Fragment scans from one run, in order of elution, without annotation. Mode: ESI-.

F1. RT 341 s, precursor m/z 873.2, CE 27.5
m/z  rel. int.
726.6  12
741.7  100
798.7  2
811.7  3

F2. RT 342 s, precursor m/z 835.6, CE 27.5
m/z  rel. int.
241.1  18
255.2  44
281.2  22
391.2  57
553.4  100
554.3  19
571.3  20
579.3  29
701.7  19
743.7  17

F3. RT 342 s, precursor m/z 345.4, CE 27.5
m/z  rel. int.
313.3  100
314.3  25
331.3  6

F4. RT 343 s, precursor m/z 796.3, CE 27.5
m/z  rel. int.
311.4  24
476.1  18
680.7  38
698.5  16
731.3  88
732.3  27
749.3  100
750.3  41
775.2  62
776.3  20

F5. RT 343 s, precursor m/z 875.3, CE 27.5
m/z  rel. int.
726.6  100
727.7  46
741.7  28
742.7  17
743.7  7
752.6  12
753.6  7
797.7  2
811.7  4
812.8  2

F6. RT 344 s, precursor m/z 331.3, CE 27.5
m/z  rel. int.
313.3  100
314.3  14
331.2  3

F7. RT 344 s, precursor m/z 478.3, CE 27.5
m/z  rel. int.
281.3  100
282.3  7

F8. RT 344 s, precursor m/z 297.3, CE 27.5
m/z  rel. int.
183.1  38
253.3  31
254.2  15
278.8  36
279.4  98
280.3  53
281.1  27
282.1  30
294.2  20
297.3  100

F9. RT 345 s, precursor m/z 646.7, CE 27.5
m/z  rel. int.
364.5  30
365.4  57
390.5  100
391.4  26
406.4  21
614.7  34
616.7  80
617.7  36
627.6  45
628.7  27

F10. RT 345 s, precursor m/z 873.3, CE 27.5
m/z  rel. int.
726.6  45
741.8  100
752.6  9
811.6  5
812.8  2

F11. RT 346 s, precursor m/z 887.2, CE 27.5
m/z  rel. int.
281.2  24
417.2  20
579.3  36
738.7  55
739.6  45
764.5  60
765.6  100
823.7  96
824.7  64
827.7  25

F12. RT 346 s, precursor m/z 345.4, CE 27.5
m/z  rel. int.
313.3  100
314.4  18
331.3  4

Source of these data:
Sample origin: Rattus norvegicus
Acquired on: Thermo Q Exactive Orbitrap
Method: negative mode, reversed phase C18-PFP
Material: brain tissue
This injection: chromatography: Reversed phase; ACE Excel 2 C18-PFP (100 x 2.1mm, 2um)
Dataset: Cocaine administration and withdrawal
Repository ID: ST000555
